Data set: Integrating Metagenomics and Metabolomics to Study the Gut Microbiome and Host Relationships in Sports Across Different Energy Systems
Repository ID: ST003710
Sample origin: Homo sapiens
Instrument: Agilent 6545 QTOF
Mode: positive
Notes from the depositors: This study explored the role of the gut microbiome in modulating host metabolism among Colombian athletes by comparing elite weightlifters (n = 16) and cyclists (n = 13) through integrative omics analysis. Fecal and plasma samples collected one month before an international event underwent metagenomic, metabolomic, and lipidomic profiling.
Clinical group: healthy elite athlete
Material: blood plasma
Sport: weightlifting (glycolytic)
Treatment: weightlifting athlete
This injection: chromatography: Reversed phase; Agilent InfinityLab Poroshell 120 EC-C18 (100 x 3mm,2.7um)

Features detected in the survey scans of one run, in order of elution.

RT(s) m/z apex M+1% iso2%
245 130.065 3.0e3 - -
245 98.985 1.8e3 - -
247 97.008 1.9e3 - -
248 476.307 7.0e3 24 -
248 459.278 2.2e3 - -
252 699.407 4.3e3 60 -
253 350.207 2.0e3 35 -
253 202.108 1.5e3 - -
254 453.344 7.4e3 37 -
255 222.112 1.6e3 - -
255 122.054 1.4e3 - -
257 77.039 1.7e3 - -
259 84.937 1.3e3 - -
260 520.334 6.9e3 27 -
260 503.306 1.2e3 - -
263 67.999 1.4e3 - -
267 120.081 1.2e3 - -
268 72.946 2.4e3 - -
270 564.360 6.3e3 29 -
270 109.101 4.3e3 - -
272 201.160 1.3e3 - -
273 118.098 1.2e3 - -
274 179.143 1.3e3 - -
277 130.065 3.2e3 - -
277 77.039 1.7e3 - -
278 87.924 1.3e3 - -
279 608.385 4.6e3 37 -
280 566.428 7.6e3 30 -
283 239.092 4.2e3 - -
283 193.086 2.9e3 - -
283 179.070 2.9e3 - -
285 504.302 3.2e3 - -
288 652.412 3.5e3 - -
288 149.045 2.1e3 - -
288 151.024 1.8e3 - -
288 116.973 1.2e3 - -
296 548.327 3.1e3 - -
300 679.512 5.4e3 - -
300 102.092 1.8e3 - -
300 114.092 1.3e3 - -
300 105.071 1.3e3 - -
300 243.007 1.3e3 - -
303 122.054 1.3e3 - -
304 118.943 1.3e3 - -
306 592.354 5.4e3 - -
306 67.999 1.3e3 - -
307 77.941 1.8e3 - -
308 444.244 2.6e3 - -
311 156.974 1.5e3 - -
315 636.380 4.5e3 - -
315 396.801 2.8e3 43 -
315 792.595 1.4e3 - -
316 103.054 2.9e3 - -
316 77.039 2.5e3 - -
316 99.958 1.6e3 - -
320 488.272 3.2e3 - -
320 98.951 1.3e3 - -
321 99.003 2.5e3 - -
322 601.266 2.9e3 - -
322 71.950 1.4e3 - -
323 680.406 2.4e3 - -
327 227.128 2.1e3 - -
329 102.091 1.2e3 - -
331 532.297 4.4e3 33 -
331 299.139 2.7e3 - -
332 300.147 2.7e3 - -
332 584.262 2.1e3 - -
332 279.142 1.3e3 - -
332 118.097 1.2e3 - -
332 133.065 1.2e3 - -
336 102.013 1.3e3 - -
341 576.322 6.3e3 - -
344 363.218 2.4e3 - -
349 118.098 1.2e3 - -
350 620.350 5.6e3 - -
353 99.958 1.2e3 - -
353 119.089 1.2e3 - -
354 286.202 2.2e3 - -
357 664.376 4.0e3 49 -
358 310.201 4.3e3 18 -
359 221.190 1.2e3 - -
362 300.217 2.4e3 - -
363 100.957 1.5e3 - -
363 299.141 1.2e3 - -
365 708.402 1.3e3 - -
368 93.984 2.5e3 - -
370 102.092 1.6e3 - -
372 130.065 6.7e3 - -
372 255.212 1.4e3 - -
375 102.947 1.3e3 - -
376 97.953 1.7e3 - -
377 132.066 1.6e3 - -
378 121.064 3.8e3 - -
378 327.196 3.2e3 - -
378 107.085 1.2e3 - -
379 97.008 1.4e3 - -
380 121.072 1.4e3 - -
381 361.202 7.0e3 - -
381 332.243 6.3e3 23 -
381 70.942 1.8e3 - -
